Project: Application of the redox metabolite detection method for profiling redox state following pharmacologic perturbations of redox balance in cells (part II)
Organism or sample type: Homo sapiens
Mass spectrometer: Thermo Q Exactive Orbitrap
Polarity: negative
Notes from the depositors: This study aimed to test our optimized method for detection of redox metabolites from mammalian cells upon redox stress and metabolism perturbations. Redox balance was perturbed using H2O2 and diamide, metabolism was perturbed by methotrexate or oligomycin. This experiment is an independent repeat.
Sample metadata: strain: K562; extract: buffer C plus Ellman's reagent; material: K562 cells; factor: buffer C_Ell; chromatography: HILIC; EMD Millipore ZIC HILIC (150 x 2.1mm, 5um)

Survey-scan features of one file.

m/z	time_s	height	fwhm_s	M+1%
105.046	361	5.5e4	22	-
340.071	362	2.2e5	14	16
414.171	362	6.0e4	18	-
225.065	363	3.9e5	18	13
429.153	363	2.4e5	18	27
608.975	363	1.6e5	21	20
364.053	363	1.5e5	18	22
322.060	363	1.2e5	13	-
194.991	363	1.1e5	24	-
628.038	363	8.4e4	39	-
384.097	363	8.3e4	7	-
612.948	363	7.5e4	18	29
361.043	363	7.0e4	9	-
374.116	363	6.8e4	4	-
355.092	363	6.6e4	10	-
395.110	363	6.5e4	6	-
369.008	363	5.8e4	14	-
628.944	363	5.7e4	25	-
643.022	364	1.5e5	14	25
377.100	364	7.0e4	13	-
399.082	365	1.4e5	14	-
287.008	365	8.0e4	19	-
100.040	365	7.8e4	19	-
290.945	365	7.4e4	18	-
130.015	365	7.2e4	22	-
347.026	367	9.9e5	16	17
85.030	367	7.3e5	61	-
214.120	367	4.5e5	19	-
154.058	367	3.4e5	20	-
163.025	367	2.1e5	30	-
144.002	367	2.0e5	17	-
116.051	367	1.6e5	15	-
415.010	367	7.4e4	23	-
260.060	367	6.8e4	5	-
127.004	367	6.0e4	24	-
187.098	367	5.8e4	24	-
354.108	369	1.8e5	17	-
233.031	370	9.6e5	30	9
112.988	370	6.3e5	9	7
145.014	370	3.8e5	37	-
102.020	370	2.6e5	24	-
324.034	370	2.3e5	19	-
124.988	370	1.1e5	20	-
384.051	370	7.0e4	17	-
550.106	370	6.3e4	10	39
154.088	370	5.9e4	13	-
255.013	370	5.8e4	12	-
288.061	370	5.7e4	14	-
135.971	372	4.6e5	108	-
177.041	372	2.1e5	32	-
272.026	372	1.1e5	15	-
349.059	372	9.9e4	14	-
89.027	372	8.7e4	9	-
191.039	372	8.1e4	24	-
110.025	372	8.1e4	37	-
157.087	372	7.6e4	20	-
567.973	374	1.2e5	21	-
250.033	374	1.2e5	17	-
213.997	374	8.1e4	13	-
475.059	374	7.3e4	15	-
185.155	374	6.6e4	28	-
334.095	374	6.6e4	11	-
154.015	374	6.0e4	32	-
342.097	376	4.1e5	14	40
685.205	376	4.0e5	16	40
253.032	376	2.0e5	19	-
256.020	376	1.9e5	17	-
280.044	376	1.6e5	17	-
183.987	376	1.5e5	15	-
525.119	376	1.1e5	30	34
501.925	376	1.0e5	12	-
268.044	376	9.5e4	18	-
146.966	378	3.5e5	13	-
239.077	378	9.5e4	27	-
141.017	378	7.7e4	17	-
210.039	378	6.5e4	11	-
273.076	378	5.5e4	11	-
411.128	379	8.7e4	10	-
213.013	380	7.2e5	22	-
364.038	380	1.5e5	8	-
301.042	380	1.4e5	9	-
409.110	380	8.9e4	9	-
581.110	380	5.6e4	4	-
689.026	382	5.4e4	4	-
430.085	383	4.1e5	7	17
121.051	383	3.9e5	17	-
537.998	383	3.6e5	5	9
181.072	383	3.4e5	11	-
342.984	383	2.8e5	9	-
424.069	383	2.4e5	5	-
128.024	383	2.1e5	9	-
408.091	383	2.0e5	6	-
270.102	383	1.9e5	23	-
408.106	383	1.9e5	10	-
579.001	383	1.6e5	13	-
422.004	383	1.2e5	6	-
321.047	383	1.1e5	3	-
295.026	383	1.0e5	8	-
598.062	383	9.5e4	11	-
395.000	383	9.4e4	5	-
576.986	383	9.2e4	13	-
255.990	383	9.0e4	4	-
598.972	383	7.7e4	9	-
241.083	383	7.7e4	4	-
503.195	383	7.5e4	9	-
322.115	383	5.4e4	6	-
319.079	384	7.3e5	6	24
442.969	384	2.3e5	7	-
584.978	384	1.4e5	10	14
189.004	385	9.5e5	13	-
373.018	385	8.7e5	6	6
378.988	385	8.1e5	6	-
555.004	385	6.5e5	6	21
774.960	385	5.5e5	9	-
227.961	385	5.4e5	6	-
782.951	385	5.0e5	11	54
229.959	385	4.1e5	6	-
421.228	385	3.6e5	11	25
368.983	385	3.6e5	6	-
339.124	385	2.9e5	9	-
229.977	385	2.8e5	7	-
295.034	385	2.7e5	8	-
381.031	385	2.5e5	10	7
176.057	385	2.4e5	9	-
91.249	385	2.4e5	11	-
328.049	385	1.8e5	6	-
790.944	385	1.8e5	9	-
531.980	385	1.7e5	6	-
170.997	385	1.6e5	9	-
183.993	385	1.5e5	9	-
265.148	385	1.5e5	6	-
264.161	385	1.4e5	10	-
796.940	385	1.2e5	9	-
352.214	385	1.2e5	6	-
201.113	385	1.1e5	9	-
291.008	386	4.2e5	6	-
595.976	386	3.4e5	6	30
576.080	386	1.3e5	10	29
323.062	386	1.1e5	9	-
248.021	386	9.5e4	10	-
239.060	387	8.7e5	7	-
152.989	387	8.7e5	13	-
365.036	387	5.3e5	6	22
131.010	387	4.8e5	6	-
181.992	387	4.2e5	13	-
292.011	387	4.1e5	8	6
557.020	387	4.0e5	7	44
187.073	387	3.9e5	9	-
111.020	387	3.5e5	9	-
123.015	387	3.2e5	9	-
452.097	387	3.0e5	10	-
389.012	387	2.7e5	6	-
142.015	387	2.6e5	11	-
565.005	387	2.1e5	6	17
240.013	387	2.0e5	6	-
464.917	387	2.0e5	9	-
323.037	387	1.8e5	6	-
122.007	387	1.7e5	11	-
521.008	387	1.5e5	6	-
122.991	387	1.5e5	33	-
347.038	387	1.5e5	6	-
586.994	387	1.5e5	10	14
294.994	387	1.3e5	5	-
351.960	387	1.3e5	9	-
425.004	387	1.2e5	10	-
244.008	387	1.2e5	6	-
402.947	387	1.1e5	10	-
312.173	387	1.1e5	7	-
350.994	387	9.6e4	4	-
409.044	387	9.5e4	6	-
277.944	387	9.4e4	6	-
462.968	387	9.2e4	6	-
390.038	387	8.8e4	11	-
575.030	387	8.7e4	9	-
426.968	387	8.2e4	11	-
298.157	387	8.1e4	7	-
277.992	387	8.0e4	4	-
557.986	387	7.5e4	7	-
229.003	387	7.1e4	4	-
291.036	387	7.1e4	6	-
417.008	387	7.0e4	9	-
144.030	389	4.6e5	11	-
449.970	389	3.4e5	4	12
391.034	389	3.1e5	12	-
229.987	389	2.7e5	16	-
471.951	389	2.7e5	6	16
336.058	389	2.3e5	9	-
137.025	389	1.6e5	7	-
283.069	389	9.8e4	11	-
273.985	389	8.9e4	11	-
255.990	389	8.6e4	5	-
228.012	389	7.6e4	4	-
394.939	389	7.5e4	33	-
428.933	389	7.1e4	4	-
249.150	389	6.7e4	7	-
364.948	389	6.4e4	9	-
275.980	389	6.0e4	18	-
136.040	391	7.1e5	9	-
91.022	391	6.8e5	11	-
146.966	391	5.4e5	9	-
